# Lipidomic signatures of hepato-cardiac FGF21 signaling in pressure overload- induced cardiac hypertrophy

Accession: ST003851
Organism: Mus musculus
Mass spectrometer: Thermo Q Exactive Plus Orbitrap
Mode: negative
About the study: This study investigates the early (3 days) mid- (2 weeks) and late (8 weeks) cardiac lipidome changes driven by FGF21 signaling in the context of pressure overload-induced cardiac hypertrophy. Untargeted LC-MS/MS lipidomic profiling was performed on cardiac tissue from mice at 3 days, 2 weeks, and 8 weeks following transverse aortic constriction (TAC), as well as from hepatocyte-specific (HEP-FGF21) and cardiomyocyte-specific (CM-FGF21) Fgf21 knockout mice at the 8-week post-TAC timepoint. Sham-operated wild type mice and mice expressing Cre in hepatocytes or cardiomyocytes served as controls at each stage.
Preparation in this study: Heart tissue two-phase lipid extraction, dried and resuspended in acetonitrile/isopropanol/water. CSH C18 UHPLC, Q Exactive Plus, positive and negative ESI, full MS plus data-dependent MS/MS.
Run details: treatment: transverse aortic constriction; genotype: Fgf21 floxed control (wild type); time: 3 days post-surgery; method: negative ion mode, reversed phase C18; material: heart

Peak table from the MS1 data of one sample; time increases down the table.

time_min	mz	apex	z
12.35	764.5612	6.8e4	-
12.36	415.0020	6.6e4	-
12.37	319.0027	8.6e4	-
12.37	301.0120	7.3e4	-
12.37	182.9864	6.6e4	-
12.39	183.0065	7.0e4	-
12.41	220.8868	3.0e5	-
12.41	678.5300	2.2e5	1
12.41	212.9973	8.8e4	-
12.42	222.9995	1.1e5	-
12.42	628.5363	9.9e4	-
12.42	571.0412	6.8e4	-
12.43	233.0040	1.3e5	-
12.44	245.0042	8.5e4	-
12.46	627.5326	3.0e5	-
12.46	943.5012	1.0e5	1
12.46	248.9992	8.0e4	-
12.47	349.0138	8.7e4	-
12.47	356.9083	7.2e4	-
12.47	459.0279	6.4e4	-
12.47	535.0220	6.4e4	-
12.48	250.9948	1.4e5	-
12.48	334.8245	7.6e4	-
12.49	768.5563	2.5e5	1
12.49	212.9973	1.1e5	-
12.49	255.0262	7.2e4	-
12.49	245.0041	7.1e4	-
12.49	797.5814	6.7e4	-
12.51	314.8611	1.2e5	-
12.51	230.9880	8.4e4	-
12.51	369.0360	8.4e4	-
12.53	844.5872	1.5e5	1
12.54	245.0043	8.2e4	-
12.54	1234.7400	8.0e4	-
12.55	259.0011	1.6e5	-
12.57	967.5013	1.1e5	1
12.58	336.9936	7.1e4	-
12.59	212.9974	9.8e4	-
12.59	210.9161	6.4e4	-
12.61	332.8274	2.0e5	-
12.63	1233.7367	1.2e5	-
12.66	230.9882	7.9e4	-
12.66	274.9961	7.2e4	-
12.67	243.9530	7.9e4	-
12.71	359.8463	1.5e5	-
12.71	230.9882	8.3e4	-
12.72	909.6441	9.2e4	-
12.75	245.0043	8.2e4	-
12.75	760.5663	6.6e4	-
12.76	301.9560	1.9e5	-
12.76	183.8552	7.5e4	-
12.79	230.9866	6.3e4	-
12.80	908.6409	1.4e5	-
12.81	243.9136	7.0e4	-
12.82	802.5774	2.5e5	1
12.82	216.8456	1.1e5	-
12.82	358.8484	9.4e4	-
12.82	331.8295	7.0e4	-
12.82	867.4706	6.2e4	-
12.83	322.7983	8.9e4	-
12.83	321.0183	7.7e4	-
12.83	183.9162	6.3e4	-
12.84	1007.5541	6.3e4	-
12.85	202.8564	2.0e5	-
12.85	227.9067	6.3e4	-
12.86	401.8814	2.6e5	1
12.88	256.9065	1.2e5	-
12.88	456.8334	8.0e4	-
12.89	259.9011	3.2e5	-
12.89	212.9973	8.5e4	-
12.89	244.8971	6.9e4	-
12.89	260.8992	6.3e4	-
12.89	477.0183	6.2e4	-
12.89	244.9171	6.2e4	-
12.90	287.9040	2.4e5	-
12.90	229.8613	1.7e5	-
12.90	349.8173	8.9e4	-
12.91	173.9251	2.1e5	-
12.91	219.8323	1.4e5	-
12.91	277.8749	7.3e4	-
12.92	778.5666	1.6e5	-
12.92	245.0041	7.3e4	-
12.92	185.0022	6.9e4	-
12.92	295.0015	6.5e4	-
12.93	212.9102	3.4e5	-
12.93	212.9973	9.8e4	-
12.93	469.0296	9.8e4	-
12.93	214.9931	9.7e4	-
12.95	252.9906	6.9e4	-
12.96	387.0267	1.1e5	-
12.96	925.4911	6.5e4	-
12.97	473.0050	7.3e4	-
12.97	243.8993	7.1e4	-
12.97	161.9124	6.8e4	-
12.97	415.0017	6.5e4	-
12.98	188.9972	1.4e5	-
12.98	356.9996	9.4e4	-
12.98	569.0244	7.0e4	-
12.98	641.0252	6.6e4	-
12.98	581.0436	6.5e4	-
